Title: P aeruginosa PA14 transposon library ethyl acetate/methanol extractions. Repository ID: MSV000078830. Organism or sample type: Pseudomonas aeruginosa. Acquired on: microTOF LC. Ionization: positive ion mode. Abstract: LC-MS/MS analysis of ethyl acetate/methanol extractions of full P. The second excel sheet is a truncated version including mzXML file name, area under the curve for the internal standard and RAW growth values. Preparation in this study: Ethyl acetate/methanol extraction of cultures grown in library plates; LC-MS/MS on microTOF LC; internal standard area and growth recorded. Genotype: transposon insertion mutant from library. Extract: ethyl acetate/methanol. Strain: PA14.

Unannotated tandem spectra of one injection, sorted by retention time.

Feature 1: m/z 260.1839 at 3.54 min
175.067  100.0%
159.071  25.6%
146.062  22.4%
188.076  15.9%
186.090  14.7%
147.071  12.6%
162.060  9.3%
176.071  9.0%
158.062  6.8%
172.078  6.8%
258.181  5.5%
189.080  5.4%
184.080  4.6%
173.084  3.8%
198.098  2.9%
212.099  2.7%
144.044  2.5%
200.118  2.5%

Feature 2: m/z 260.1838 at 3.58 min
175.066  100.0%
159.072  35.7%
147.072  24.0%
146.064  17.3%
188.075  15.7%
186.093  15.2%
172.076  14.7%
176.070  14.1%
258.157  8.6%
162.055  7.5%
120.049  7.1%
160.075  7.1%
189.082  5.7%
130.073  4.9%
196.083  4.9%
234.758  4.6%
242.150  4.5%
104.053  4.1%

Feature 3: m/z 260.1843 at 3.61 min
175.067  100.0%
159.070  27.9%
146.063  12.0%
186.094  11.9%
176.068  10.8%
147.072  10.8%
172.079  9.9%
188.074  7.8%
162.058  7.1%
158.061  5.3%
189.085  4.4%
130.069  4.3%
198.090  4.2%
160.074  4.1%
258.176  3.3%
187.057  3.0%
200.111  3.0%
173.082  2.6%

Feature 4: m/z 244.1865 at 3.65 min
159.070  100.0%
172.078  70.5%
186.089  22.4%
184.076  17.8%
173.087  16.6%
160.074  14.4%
158.065  12.2%
175.069  11.4%
116.061  7.8%
145.058  7.2%
146.071  7.0%
242.159  6.4%
130.070  6.2%
161.078  6.2%
185.081  5.6%
226.041  5.2%
176.083  5.0%
214.127  5.0%

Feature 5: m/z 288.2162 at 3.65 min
270.191  100.0%
286.188  93.4%
159.076  77.4%
198.097  49.2%
146.059  26.5%
175.072  26.5%
160.078  26.0%
172.078  23.8%
216.098  19.9%
258.159  19.3%
144.042  18.8%
147.069  18.2%
158.062  18.2%
133.046  17.7%
161.073  17.7%
200.117  16.6%
186.067  16.0%
197.084  16.0%

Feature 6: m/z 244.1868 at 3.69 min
159.070  100.0%
172.075  26.2%
184.082  23.0%
160.071  18.2%
242.163  16.0%
175.066  14.8%
186.094  12.9%
185.089  11.7%
168.081  8.6%
145.054  6.8%
143.072  6.6%
178.059  6.3%
81.072  6.1%
146.061  6.1%
147.068  5.9%
116.054  5.7%
174.100  5.7%
214.127  5.7%

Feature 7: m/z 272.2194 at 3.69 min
159.072  100.0%
270.190  84.9%
184.081  66.7%
172.079  40.7%
185.084  35.7%
160.075  23.8%
175.071  20.0%
186.093  15.4%
173.085  12.2%
188.071  8.6%
198.097  7.4%
105.072  6.5%
146.061  6.5%
92.068  6.3%
183.069  6.3%
241.130  6.3%
169.090  5.7%
171.072  5.7%

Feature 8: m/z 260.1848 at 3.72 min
175.067  100.0%
159.072  68.0%
172.078  29.0%
147.070  28.5%
186.091  16.4%
188.074  16.3%
158.064  13.7%
176.073  11.4%
146.064  9.7%
160.074  8.6%
162.059  7.6%
198.096  4.3%
144.050  3.6%
187.097  3.4%
184.079  3.2%
173.085  3.0%
242.150  2.9%
130.072  2.8%

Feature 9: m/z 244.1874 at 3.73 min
159.071  100.0%
184.081  46.1%
242.155  30.0%
175.069  29.7%
185.077  22.2%
172.082  17.2%
158.061  16.3%
173.084  15.4%
168.081  14.6%
146.069  11.4%
160.075  11.4%
147.064  10.2%
174.083  9.6%
118.067  8.8%
130.062  8.8%
169.090  7.6%
145.054  7.3%
188.107  7.3%

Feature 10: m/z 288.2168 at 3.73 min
270.190  100.0%
159.070  37.0%
175.064  27.9%
286.186  27.4%
172.080  25.7%
184.079  21.6%
271.192  19.5%
185.083  18.5%
173.084  14.6%
198.099  13.5%
158.066  13.4%
212.107  10.1%
160.077  9.9%
162.058  9.4%
187.062  8.1%
183.069  7.7%
269.181  7.5%
200.102  6.8%

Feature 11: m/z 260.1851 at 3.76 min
175.066  100.0%
159.071  86.3%
186.094  29.0%
188.075  24.1%
162.059  23.4%
176.072  18.4%
172.079  17.9%
147.070  17.5%
146.064  15.6%
158.062  9.9%
187.096  9.1%
160.076  8.8%
214.127  6.9%
130.068  6.3%
131.073  5.5%
173.082  5.3%
189.082  5.2%
148.073  5.1%

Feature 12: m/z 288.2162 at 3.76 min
270.189  100.0%
159.070  46.9%
271.189  31.0%
172.079  24.5%
198.095  22.8%
160.075  20.5%
184.078  14.4%
158.065  11.6%
286.190  11.1%
175.070  7.5%
162.057  6.0%
185.080  5.5%
147.070  4.9%
268.261  4.2%
186.090  4.1%
202.091  4.0%
272.991  3.6%
188.068  3.5%

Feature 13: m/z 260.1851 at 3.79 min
175.066  100.0%
159.072  87.2%
186.092  34.7%
172.080  28.3%
188.072  24.1%
147.070  20.6%
162.060  18.8%
176.068  16.0%
184.078  15.9%
146.064  13.4%
158.064  12.0%
198.094  9.6%
258.155  9.4%
185.082  7.5%
160.075  7.4%
173.086  5.9%
130.071  5.8%
187.102  5.3%

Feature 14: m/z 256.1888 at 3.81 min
198.094  100.0%
175.064  72.2%
184.078  68.4%
183.068  60.1%
172.080  51.3%
158.068  45.6%
185.086  41.1%
159.074  39.2%
186.067  29.7%
162.057  28.5%
160.080  23.7%
174.060  21.8%
197.088  15.8%
120.050  13.6%
188.069  12.7%
147.069  10.4%
230.158  10.1%
132.047  9.2%

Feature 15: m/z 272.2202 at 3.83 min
159.071  100.0%
270.189  94.1%
184.079  92.6%
172.077  79.3%
185.087  40.6%
173.086  23.1%
160.075  20.7%
186.093  14.5%
175.062  11.4%
168.085  10.9%
198.093  8.8%
187.102  7.3%
145.054  6.9%
169.081  6.9%
107.028  6.8%
161.073  6.7%
199.103  5.6%
188.071  5.4%

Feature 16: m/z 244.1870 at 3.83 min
159.071  100.0%
184.079  83.4%
242.158  65.6%
172.080  43.0%
185.086  33.4%
160.073  17.3%
168.082  14.9%
186.090  14.9%
173.084  12.9%
158.062  8.9%
177.048  4.6%
188.080  4.5%
144.081  3.4%
161.073  3.3%
167.074  3.3%
116.054  3.0%
130.070  3.0%
175.069  3.0%

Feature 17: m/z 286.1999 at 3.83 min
159.068  100.0%
185.082  83.9%
198.102  83.9%
175.067  76.7%
184.080  68.7%
158.062  61.6%
172.078  60.7%
162.058  59.8%
186.069  54.5%
177.042  52.6%
212.105  50.0%
284.198  50.0%
160.079  47.3%
170.067  41.9%
174.075  38.4%
230.143  38.4%
270.184  37.5%
146.064  33.0%

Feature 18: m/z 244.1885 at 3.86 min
159.072  100.0%
172.079  40.3%
160.074  11.4%
173.085  8.8%
186.065  3.6%
130.070  3.2%
185.085  2.9%

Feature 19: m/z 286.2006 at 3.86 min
159.073  100.0%
198.096  89.6%
172.079  81.2%
175.065  76.6%
147.072  48.1%
284.199  47.4%
162.056  42.2%
200.109  40.9%
184.080  40.2%
188.077  38.3%
158.062  37.0%
185.083  33.8%
240.140  33.8%
146.065  32.5%
186.070  30.5%
176.068  27.3%
199.106  27.3%
156.088  18.8%

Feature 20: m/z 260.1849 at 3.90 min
175.066  100.0%
159.071  41.0%
147.072  25.5%
188.074  17.5%
146.063  15.3%
176.071  12.2%
172.079  10.5%
162.059  10.3%
186.091  10.1%
189.079  5.1%
158.065  3.4%
160.077  3.1%
130.070  2.9%
190.085  2.4%
174.060  2.3%

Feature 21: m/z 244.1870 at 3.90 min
159.071  100.0%
186.057  27.3%
172.085  23.5%
160.079  18.3%
146.061  14.1%
173.086  11.5%
175.072  11.5%
242.160  9.8%
184.076  8.1%
92.068  7.0%
227.019  6.6%
201.077  6.4%
174.092  5.5%
120.042  5.3%
202.091  5.1%
187.054  4.9%
176.065  4.7%
185.089  4.5%

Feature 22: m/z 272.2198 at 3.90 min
159.073  100.0%
270.187  84.2%
184.078  58.7%
172.081  47.6%
186.092  26.1%
185.086  23.8%
173.084  14.5%
160.077  13.2%
188.072  11.7%
198.089  7.1%
168.084  5.6%
175.063  5.6%
183.072  3.9%
120.049  3.1%
130.070  2.9%
229.166  2.9%
200.102  2.8%
176.070  2.7%

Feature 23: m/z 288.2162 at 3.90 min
286.183  100.0%
175.064  62.2%
184.078  45.1%
159.074  43.8%
198.098  41.3%
160.078  35.0%
188.072  34.2%
183.069  30.5%
172.078  27.7%
146.068  19.6%
173.084  15.6%
186.062  15.4%
130.067  14.9%
147.072  14.6%
162.061  14.6%
176.067  14.6%
242.160  9.8%
199.107  8.1%

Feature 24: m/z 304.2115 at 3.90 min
286.184  100.0%
159.071  20.2%
176.074  19.7%
184.075  10.5%
287.186  9.0%
146.059  8.0%
202.092  7.3%
198.094  6.0%
175.063  5.6%
162.058  5.5%
130.066  4.5%
131.046  4.3%
158.070  4.0%
197.075  3.7%
200.066  3.7%
175.128  3.5%
177.082  3.5%
186.066  3.5%

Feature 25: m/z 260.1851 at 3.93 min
159.071  100.0%
175.067  95.7%
186.094  31.3%
172.078  23.6%
147.072  22.7%
162.059  21.5%
188.075  13.3%
176.070  12.3%
160.074  11.9%
158.063  11.7%
146.065  10.7%
187.098  6.8%
189.080  6.6%
144.050  6.2%
130.069  6.0%
200.112  4.3%
173.084  3.8%
174.060  3.8%

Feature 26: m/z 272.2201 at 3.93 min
270.189  100.0%
184.080  63.6%
159.071  61.2%
172.078  46.2%
185.087  36.1%
186.091  15.4%
175.067  14.4%
160.075  14.0%
173.087  12.5%
168.081  11.5%
187.099  9.7%
146.058  7.4%
198.096  6.5%
158.058  6.1%
147.064  4.3%
204.108  3.8%
230.152  3.4%
202.100  3.1%

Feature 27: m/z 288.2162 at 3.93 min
159.072  100.0%
286.184  83.2%
175.067  76.4%
198.095  52.8%
188.077  39.7%
160.076  21.7%
172.081  21.0%
214.129  21.0%
158.070  19.9%
147.072  19.1%
162.055  18.0%
185.085  17.6%
146.067  16.9%
200.070  16.1%
132.047  15.0%
186.083  13.5%
163.053  12.7%
176.078  12.7%

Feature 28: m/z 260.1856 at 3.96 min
159.071  100.0%
175.067  50.8%
186.094  35.3%
172.078  24.1%
158.063  18.3%
162.058  17.9%
160.074  14.4%
147.071  10.6%
188.074  9.8%
176.072  9.8%
146.062  8.5%
173.083  5.4%
242.157  5.2%
130.071  4.6%
187.096  4.3%
163.060  4.3%
200.108  4.1%
214.127  3.9%

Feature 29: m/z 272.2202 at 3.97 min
159.070  100.0%
270.190  94.9%
172.078  57.0%
184.078  53.2%
185.088  42.2%
160.082  23.4%
168.088  14.3%
186.091  12.5%
175.067  11.2%
173.087  10.6%
162.061  5.8%
158.070  5.3%
198.099  5.3%
187.093  4.5%
188.071  3.6%
170.078  3.4%
117.058  3.2%
180.080  3.2%

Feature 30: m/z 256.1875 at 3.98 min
186.058  100.0%
175.064  60.3%
159.070  45.8%
147.072  36.2%
172.078  34.0%
173.086  32.7%
188.075  26.0%
146.060  19.2%
184.075  18.9%
158.060  16.3%
201.085  16.3%
185.093  15.7%
154.960  15.4%
78.048  13.1%
189.095  11.2%
209.120  10.6%
103.056  9.9%
143.072  9.9%

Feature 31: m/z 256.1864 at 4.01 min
186.061  100.0%
175.071  59.4%
172.079  52.7%
147.068  25.0%
146.061  24.5%
159.069  22.8%
174.061  20.1%
185.087  14.3%
198.097  13.8%
173.093  13.4%
144.050  12.1%
200.076  12.1%
176.066  11.6%
180.089  11.6%
104.049  11.2%
188.093  11.2%
160.072  10.3%
168.081  10.3%

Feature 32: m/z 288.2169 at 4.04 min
286.184  100.0%
159.069  67.4%
175.065  63.9%
188.072  38.2%
198.094  37.9%
186.086  35.9%
184.082  34.7%
172.082  22.7%
160.077  17.9%
158.060  17.6%
183.075  17.2%
162.058  16.4%
200.109  12.9%
226.126  12.4%
202.094  11.3%
187.075  10.2%
201.084  9.8%
171.069  9.6%

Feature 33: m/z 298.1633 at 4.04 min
159.072  100.0%
172.075  83.8%
160.080  80.0%
173.084  65.7%
198.097  63.8%
296.195  52.4%
200.071  40.9%
158.067  33.3%
240.141  29.5%
185.083  27.6%
146.061  25.7%
224.109  22.8%
119.081  21.9%
186.101  20.9%
212.117  20.9%
259.050  19.0%
184.076  18.1%
226.113  15.2%

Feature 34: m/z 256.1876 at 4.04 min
175.068  100.0%
186.062  67.1%
188.076  43.2%
185.085  34.7%
159.069  33.8%
184.075  33.8%
146.060  30.6%
172.078  18.0%
161.049  17.6%
170.070  17.6%
176.074  16.7%
199.109  16.7%
200.096  16.7%
129.076  15.8%
187.067  12.6%
189.113  12.2%
173.084  11.7%
202.090  11.7%

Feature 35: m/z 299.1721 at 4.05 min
172.080  100.0%
159.071  82.1%
186.092  20.8%
173.089  16.5%
187.093  15.6%
170.062  15.1%
161.081  11.8%
162.102  9.4%
212.117  9.4%
226.118  9.4%
284.216  9.4%
198.106  9.0%

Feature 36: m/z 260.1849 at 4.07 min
175.067  100.0%
147.071  21.9%
188.076  18.2%
146.064  14.0%
176.071  10.2%
189.080  4.8%
186.063  4.6%
159.071  3.4%
130.068  2.4%
162.059  2.3%

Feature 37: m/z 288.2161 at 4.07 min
286.184  100.0%
159.069  64.9%
184.078  43.1%
186.062  40.8%
175.067  38.9%
198.094  36.4%
158.064  33.0%
162.059  22.0%
270.191  20.9%
172.084  20.3%
200.077  18.4%
176.075  18.0%
183.073  17.3%
199.104  15.9%
188.076  15.0%
185.086  9.7%
187.071  9.7%
147.066  9.5%

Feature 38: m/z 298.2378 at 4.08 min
172.079  100.0%
159.071  76.5%
160.078  48.4%
173.079  28.8%
260.150  23.5%
143.111  22.9%
282.189  22.9%
296.204  22.9%
184.075  22.2%
146.100  20.9%
123.121  20.3%
185.094  19.0%
144.050  16.3%
121.079  15.7%
224.110  15.7%
174.084  15.0%
212.155  13.7%
231.935  13.7%

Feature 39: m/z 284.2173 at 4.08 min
198.094  100.0%
184.079  97.6%
186.060  78.6%
159.070  57.7%
172.075  52.4%
185.087  43.5%
144.050  39.9%
174.057  36.3%
146.064  34.5%
212.116  33.9%
158.067  28.0%
201.081  27.4%
160.075  26.8%
175.072  25.6%
183.073  25.0%
210.098  21.4%
225.113  21.4%
214.098  20.2%

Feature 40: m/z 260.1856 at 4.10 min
175.069  100.0%
147.072  21.2%
188.075  14.6%
146.064  11.1%
176.071  9.1%
189.081  4.8%

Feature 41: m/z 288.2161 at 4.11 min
175.068  100.0%
286.187  85.7%
159.072  55.4%
198.096  39.9%
186.062  37.1%
162.060  24.9%
184.080  24.5%
172.080  22.8%
147.072  16.6%
188.073  13.9%
160.072  12.2%
226.125  10.3%
173.085  10.1%
158.061  9.4%
200.080  8.7%
146.063  8.6%
148.079  8.6%
176.069  8.1%

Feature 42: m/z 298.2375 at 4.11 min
159.073  100.0%
172.080  77.1%
173.085  27.8%
296.212  13.3%
146.070  12.8%
160.072  9.6%
196.075  9.3%
253.094  8.4%
250.091  7.8%
158.062  7.5%
145.054  7.2%
210.091  7.0%
242.112  7.0%
174.092  6.4%
184.085  5.5%
186.092  5.5%

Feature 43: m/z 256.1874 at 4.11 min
175.065  100.0%
186.059  90.3%
159.072  71.5%
184.081  43.1%
147.075  41.7%
146.065  38.4%
172.076  33.2%
174.059  19.9%
160.080  17.4%
158.062  16.3%
188.070  12.4%
202.084  12.4%
189.078  12.2%
161.057  11.6%
133.051  10.8%
185.090  10.2%
93.056  8.8%
91.062  8.6%

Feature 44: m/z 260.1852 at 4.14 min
175.067  100.0%
147.072  19.1%
188.075  16.3%
146.064  11.5%
176.070  10.7%
186.060  3.5%
189.080  3.3%
159.069  2.3%
174.058  2.1%

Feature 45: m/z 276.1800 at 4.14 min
274.187  100.0%
175.069  80.1%
273.204  21.7%
188.077  21.0%
176.071  18.7%
202.090  16.7%
146.064  11.5%
189.085  9.9%
159.074  8.4%
147.070  7.5%
160.073  6.7%
162.064  6.2%
186.090  6.2%
172.079  6.1%
215.136  4.6%
237.767  4.4%
192.070  4.2%
228.135  3.9%

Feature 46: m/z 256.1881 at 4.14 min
186.061  100.0%
184.079  73.2%
175.064  45.6%
185.086  36.8%
159.070  32.8%
172.076  23.6%
188.072  19.1%
200.071  13.5%
146.061  10.3%
202.091  7.7%
189.087  6.4%
174.065  6.0%
158.070  5.4%
187.099  5.4%
147.070  4.9%
182.096  4.9%
183.070  4.7%
199.103  4.7%

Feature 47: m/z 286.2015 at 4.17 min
159.072  100.0%
198.096  80.0%
184.079  78.6%
175.066  61.7%
172.078  37.0%
162.058  20.9%
284.205  18.4%
183.072  18.2%
226.122  17.9%
202.092  16.9%
186.073  16.6%
158.064  16.0%
185.090  15.2%
188.076  14.7%
176.067  10.9%
173.089  10.8%
212.114  10.4%
200.075  10.1%

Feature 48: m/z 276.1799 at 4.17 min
175.066  100.0%
274.188  52.9%
188.074  18.8%
202.092  18.8%
147.072  18.3%
273.207  16.3%
176.070  11.4%
159.069  8.1%
174.058  5.9%
189.082  5.8%
160.075  5.7%
186.090  5.3%
146.064  4.9%
274.088  4.3%
148.073  4.2%
203.108  2.6%
214.135  2.5%
130.065  2.4%

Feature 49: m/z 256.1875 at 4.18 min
186.059  100.0%
159.072  93.6%
172.079  75.8%
175.067  42.5%
188.075  27.5%
173.086  25.6%
146.062  23.6%
184.079  23.1%
160.074  14.4%
202.094  14.2%
185.090  12.5%
203.098  11.1%
198.101  10.8%
145.054  9.7%
130.075  8.6%
187.065  8.6%
158.070  8.1%
174.058  7.8%

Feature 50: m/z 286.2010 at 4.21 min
159.071  100.0%
198.096  68.3%
184.079  65.8%
172.079  52.9%
175.066  46.9%
158.064  29.9%
183.071  27.8%
284.202  24.4%
162.058  21.0%
199.099  17.4%
160.075  16.2%
212.112  16.2%
226.128  15.6%
188.078  14.0%
185.083  13.4%
186.074  12.6%
200.077  10.6%
202.092  10.5%

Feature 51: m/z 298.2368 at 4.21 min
172.080  100.0%
159.068  72.1%
173.086  58.2%
184.084  20.5%
296.195  19.0%
158.062  15.1%
160.075  10.7%
265.180  10.1%
200.107  9.5%
186.083  8.9%
259.163  8.3%
161.097  8.0%
197.084  7.7%
214.127  6.8%
163.061  6.2%
185.093  6.2%
241.833  5.9%
245.145  5.6%

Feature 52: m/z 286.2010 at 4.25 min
159.071  100.0%
184.078  90.5%
198.096  87.3%
175.067  70.7%
284.203  45.4%
172.077  36.1%
160.078  27.3%
162.060  23.4%
146.062  22.6%
174.060  21.1%
158.060  20.3%
185.083  20.0%
183.074  16.6%
188.076  15.6%
212.109  13.2%
147.069  12.6%
186.074  12.3%
199.103  11.9%

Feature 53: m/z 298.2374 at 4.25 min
159.072  100.0%
172.078  71.4%
160.072  26.2%
198.097  20.5%
186.092  15.6%
196.075  13.3%
184.082  13.0%
210.089  12.1%
296.207  11.8%
173.088  10.9%
174.096  10.1%
105.072  8.9%
175.069  8.6%
137.046  8.4%
158.070  8.4%
131.075  7.8%
183.096  7.8%
237.020  7.8%

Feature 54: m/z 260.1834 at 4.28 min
175.066  100.0%
186.059  73.8%
188.074  48.4%
258.153  48.4%
146.063  30.8%
147.071  25.6%
187.061  12.9%
158.062  8.8%
202.088  8.3%
176.074  8.1%
189.080  6.6%
174.061  5.6%
200.067  5.6%
159.066  4.6%
190.086  4.6%
201.084  4.3%
177.087  3.8%
203.089  3.8%

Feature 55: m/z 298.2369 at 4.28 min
172.079  100.0%
159.072  60.2%
183.070  16.2%
184.077  10.6%
200.193  8.4%
210.092  8.4%
146.037  8.2%
190.967  7.8%
296.204  7.6%
187.102  7.1%
173.088  6.5%
130.063  6.3%
224.110  6.3%
158.062  6.1%
296.680  6.1%
160.088  5.8%
201.114  5.8%
225.122  5.8%

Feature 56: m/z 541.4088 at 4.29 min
270.190  100.0%
272.203  80.5%
271.190  22.2%
273.214  7.9%
286.188  4.4%
187.093  3.3%
279.070  2.7%
451.496  2.7%
490.683  2.5%
401.225  2.3%
436.121  2.1%

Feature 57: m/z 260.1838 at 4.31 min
175.067  100.0%
186.058  30.8%
188.074  30.6%
258.153  21.6%
146.062  16.8%
176.068  14.6%
147.070  13.0%
187.061  9.4%
189.078  6.0%
148.071  5.7%
174.062  5.4%
162.058  5.3%
214.090  3.8%
202.092  3.6%
158.067  3.4%
200.070  2.9%
201.078  2.9%
149.081  2.6%

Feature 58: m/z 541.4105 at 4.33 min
270.189  100.0%
272.204  82.6%
271.194  24.0%
273.207  20.4%
186.092  4.7%
380.086  4.1%
423.159  4.1%
350.917  3.9%
453.177  3.5%
258.159  2.9%
285.108  2.8%
107.980  2.6%
159.073  2.6%
392.135  2.6%
147.088  2.4%
159.870  2.4%
270.781  2.4%
272.728  2.4%

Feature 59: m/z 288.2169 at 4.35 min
159.071  100.0%
286.184  81.6%
175.066  56.9%
172.079  46.0%
184.079  35.5%
198.094  32.8%
158.062  31.3%
186.087  30.0%
162.058  22.1%
160.076  19.9%
188.075  19.0%
176.070  12.8%
147.072  12.7%
187.091  11.9%
270.187  11.4%
183.073  9.1%
163.060  8.3%
202.088  8.2%

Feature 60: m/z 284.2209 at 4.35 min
184.079  100.0%
159.070  82.1%
198.096  78.8%
186.062  58.2%
175.068  50.1%
185.085  48.6%
172.079  44.7%
158.064  42.1%
183.075  35.9%
240.142  27.4%
162.057  26.1%
188.073  24.4%
160.080  19.6%
147.070  17.0%
174.061  16.5%
202.086  15.0%
200.082  12.0%
116.054  11.3%
